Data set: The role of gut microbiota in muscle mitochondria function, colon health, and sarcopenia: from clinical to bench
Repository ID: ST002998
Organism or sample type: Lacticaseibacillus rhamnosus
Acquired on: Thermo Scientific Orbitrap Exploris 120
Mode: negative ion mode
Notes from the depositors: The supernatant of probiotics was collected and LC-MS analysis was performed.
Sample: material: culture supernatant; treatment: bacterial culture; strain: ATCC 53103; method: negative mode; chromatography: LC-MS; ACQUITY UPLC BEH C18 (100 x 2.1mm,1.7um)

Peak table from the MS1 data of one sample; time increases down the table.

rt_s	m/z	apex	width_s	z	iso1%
266	731.3	8.9e5	4	-	-
266	794.8	5.2e5	2	-	-
266	789.4	4.5e5	5	-	-
266	433.1	4.4e5	5	-	-
266	99.0	3.3e5	6	-	-
266	687.3	3.2e5	2	-	-
266	531.1	2.9e5	3	-	-
266	71.0	2.9e5	56	-	-
266	601.2	2.6e5	4	-	-
266	315.0	2.4e5	9	-	-
266	625.2	2.2e5	3	-	-
266	98.0	2.1e5	6	-	-
266	269.2	1.7e5	7	-	-
267	335.2	1.4e6	7	-	-
267	637.8	5.8e5	3	-	-
267	660.8	5.0e5	5	1	37
267	661.3	4.3e5	6	-	-
267	245.1	3.7e5	9	-	-
267	788.9	3.6e5	5	-	-
267	937.9	2.6e5	3	1	50
267	420.2	2.6e5	3	-	-
268	637.3	8.7e5	4	1	34
268	521.2	4.2e5	5	-	-
268	74.0	3.3e5	6	-	-
268	333.1	2.6e5	4	-	-
268	700.3	2.4e5	3	-	-
268	364.2	2.3e5	8	-	-
268	592.3	1.7e5	4	-	-
268	704.3	1.6e5	4	-	-
268	507.0	9.3e4	4	-	-
268	375.1	6.5e5	3	-	-
268	836.9	6.1e5	3	1	40
268	837.4	3.1e5	5	1	80
268	801.3	2.3e5	4	-	-
268	205.0	2.2e5	5	-	-
268	629.1	1.7e5	5	-	-
269	357.0	9.1e5	3	-	-
269	600.3	4.2e5	3	-	-
269	800.8	2.4e5	5	-	-
269	598.2	1.4e5	4	-	-
269	688.8	1.3e5	4	-	-
270	548.8	9.6e5	3	-	-
270	626.3	4.9e5	3	-	-
270	549.2	4.1e5	3	-	-
270	333.5	3.9e5	3	-	-
270	680.8	3.1e5	4	-	-
270	726.3	2.8e5	6	-	-
270	681.3	1.9e5	6	-	-
270	584.3	1.9e5	3	-	-
270	845.4	6.5e5	3	-	-
270	844.9	5.7e5	3	1	53
270	559.7	5.3e5	3	-	-
270	436.2	2.6e5	5	-	-
270	1103.6	2.0e5	3	1	74
270	394.2	2.0e5	3	-	-
270	625.8	1.8e5	3	-	-
270	551.3	1.4e5	7	-	-
270	726.8	1.3e5	7	-	-
271	586.3	5.7e5	3	-	-
271	572.3	4.4e5	3	-	-
271	628.2	2.1e5	3	-	-
272	547.8	8.1e5	4	-	-
272	548.3	4.3e5	4	-	-
272	625.3	2.2e5	8	-	-
272	885.9	2.0e5	6	-	-
272	142.0	1.1e5	8	-	-
272	624.8	4.6e5	5	-	-
272	779.4	2.9e5	5	-	-
272	540.3	2.0e5	3	-	-
272	521.8	1.8e5	7	-	-
272	741.8	1.8e5	3	-	-
273	158.0	1.5e6	4	-	-
273	505.0	1.3e6	5	-	-
273	757.8	1.1e6	3	1	29
273	426.0	9.8e5	3	-	-
273	445.0	9.7e5	3	-	-
273	172.0	8.4e5	3	-	-
273	758.3	8.1e5	3	-	-
273	666.8	7.6e5	3	-	-
273	194.0	6.8e5	7	-	-
273	300.0	5.1e5	3	-	-
273	242.1	3.0e5	6	-	-
273	426.5	2.4e5	3	-	-
273	602.2	1.2e5	4	-	-
274	215.0	1.2e6	3	-	-
274	295.0	1.1e6	5	-	-
274	230.0	8.8e5	3	-	-
274	429.0	7.5e5	3	1	22
274	229.5	6.8e5	3	-	-
274	474.2	5.5e5	3	-	-
274	222.5	5.3e5	3	-	-
274	528.9	5.2e5	3	-	-
274	410.9	4.9e5	5	-	-
274	418.0	4.4e5	3	-	-
274	283.3	4.1e5	40	-	-
274	294.0	4.0e5	3	-	-
274	171.0	3.7e5	3	-	-
274	431.0	3.4e5	3	-	-
274	623.0	2.6e5	3	-	-
274	337.0	2.6e5	5	-	-
